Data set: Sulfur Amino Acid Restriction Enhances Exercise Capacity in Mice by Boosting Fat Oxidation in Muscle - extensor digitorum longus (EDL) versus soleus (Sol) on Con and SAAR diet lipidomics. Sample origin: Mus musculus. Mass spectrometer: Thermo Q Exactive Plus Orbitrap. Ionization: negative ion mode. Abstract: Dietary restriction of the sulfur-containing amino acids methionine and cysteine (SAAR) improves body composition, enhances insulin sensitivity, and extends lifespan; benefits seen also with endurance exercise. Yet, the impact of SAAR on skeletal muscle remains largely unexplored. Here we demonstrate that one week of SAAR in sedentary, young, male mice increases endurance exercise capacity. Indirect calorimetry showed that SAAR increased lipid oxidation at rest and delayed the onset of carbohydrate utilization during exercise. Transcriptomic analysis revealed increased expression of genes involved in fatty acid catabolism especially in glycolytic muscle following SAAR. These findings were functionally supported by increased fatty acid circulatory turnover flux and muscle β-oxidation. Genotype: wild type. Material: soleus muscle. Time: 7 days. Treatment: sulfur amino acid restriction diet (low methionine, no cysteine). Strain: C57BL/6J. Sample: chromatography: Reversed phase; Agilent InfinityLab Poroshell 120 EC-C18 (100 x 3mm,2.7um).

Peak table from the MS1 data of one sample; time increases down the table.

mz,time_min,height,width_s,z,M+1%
322.239,7.82,2.0e5,8,-,-
249.186,7.82,1.9e5,11,-,-
438.359,7.82,1.8e5,7,-,-
629.385,7.82,1.8e5,10,-,-
564.352,7.82,1.6e5,8,-,-
411.312,7.85,1.2e6,18,1,24
385.296,7.85,1.1e6,13,1,28
285.244,7.85,7.6e5,21,1,17
303.197,7.85,7.1e5,22,1,25
469.354,7.85,5.4e5,38,1,36
508.045,7.85,4.8e5,11,-,-
371.317,7.85,4.3e5,13,-,-
511.364,7.85,3.8e5,56,1,30
422.327,7.85,3.5e5,10,-,-
659.396,7.85,2.8e5,7,1,69
681.378,7.85,1.8e5,6,-,-
537.379,7.85,1.6e5,57,-,-
510.042,7.85,1.6e5,8,-,-
381.232,7.87,7.3e5,11,1,20
427.210,7.87,5.3e5,10,-,-
379.285,7.87,5.0e5,18,1,33
506.049,7.87,4.5e5,10,-,-
303.233,7.87,4.4e5,10,-,-
297.409,7.87,2.3e5,11,-,-
437.327,7.87,2.2e5,61,-,-
506.349,7.87,2.1e5,7,-,-
357.171,7.87,1.4e5,7,-,-
552.331,7.89,1.1e6,10,1,25
399.312,7.89,8.0e5,14,1,24
555.391,7.89,2.7e5,52,-,-
513.309,7.89,2.6e5,13,-,-
329.161,7.89,2.3e5,8,-,-
543.318,7.89,2.1e5,7,-,-
325.202,7.89,1.9e5,13,-,-
530.350,7.89,1.8e5,7,1,51
310.247,7.89,1.5e5,11,-,-
551.395,7.89,1.4e5,63,-,-
493.354,7.89,1.3e5,61,-,-
425.258,7.92,4.5e5,11,1,24
553.281,7.92,2.8e5,13,-,-
269.071,7.92,1.4e5,11,-,-
349.238,7.94,6.4e5,17,1,20
377.232,7.94,3.3e5,21,-,-
469.284,7.94,3.1e5,11,-,-
421.205,7.94,2.8e5,14,-,-
539.395,7.94,2.6e5,54,-,-
383.317,7.94,2.5e5,24,-,-
430.353,7.94,2.1e5,14,-,-
569.406,7.94,2.0e5,68,-,-
634.443,7.94,1.5e5,13,-,-
555.322,7.96,9.7e5,21,1,29
329.212,7.96,5.1e5,13,1,22
236.988,7.96,2.1e5,8,-,-
457.354,7.96,2.0e5,26,-,-
531.273,7.96,1.9e5,10,-,-
403.262,7.96,1.9e5,10,-,-
449.327,7.96,1.8e5,25,-,-
527.395,7.96,1.8e5,70,-,-
701.391,7.96,1.6e5,21,-,-
449.290,7.96,1.5e5,13,-,-
443.244,7.96,1.5e5,7,-,-
301.239,7.96,1.3e5,14,-,-
238.985,7.96,1.3e5,7,-,-
313.275,7.99,1.2e6,11,1,20
581.297,7.99,2.8e5,8,-,-
584.272,7.99,2.5e5,8,-,-
393.265,7.99,2.2e5,25,-,-
373.045,7.99,2.0e5,7,-,-
558.293,7.99,1.7e5,7,-,-
514.339,7.99,1.4e5,19,-,-
292.164,7.99,1.4e5,25,-,-
451.343,8.01,5.6e5,22,1,27
703.407,8.01,5.2e5,10,1,34
476.338,8.01,3.6e5,8,1,31
660.350,8.01,2.8e5,18,-,-
495.369,8.01,2.4e5,59,1,39
749.413,8.01,1.4e5,7,-,-
507.369,8.01,1.3e5,73,-,-
379.248,8.03,6.6e5,80,1,24
398.327,8.03,5.6e5,8,-,-
483.369,8.03,5.3e5,47,1,34
414.359,8.03,4.8e5,8,-,-
540.352,8.03,3.9e5,7,-,-
708.350,8.03,3.3e5,8,1,36
552.309,8.03,2.4e5,10,-,-
354.338,8.03,2.1e5,10,-,-
540.331,8.03,2.1e5,13,-,-
271.219,8.03,1.8e5,35,-,-
359.223,8.03,1.7e5,32,-,-
431.293,8.03,1.5e5,8,-,-
650.369,8.03,1.3e5,10,-,-
341.213,8.06,9.0e5,10,1,29
343.170,8.06,7.3e5,10,1,32
385.260,8.06,5.5e5,11,1,24
399.216,8.06,3.6e5,11,-,-
417.211,8.06,2.8e5,22,-,-
509.385,8.06,2.8e5,49,1,33
363.254,8.06,2.2e5,81,-,-
367.231,8.06,1.4e5,31,-,-
475.284,8.06,1.3e5,7,-,-
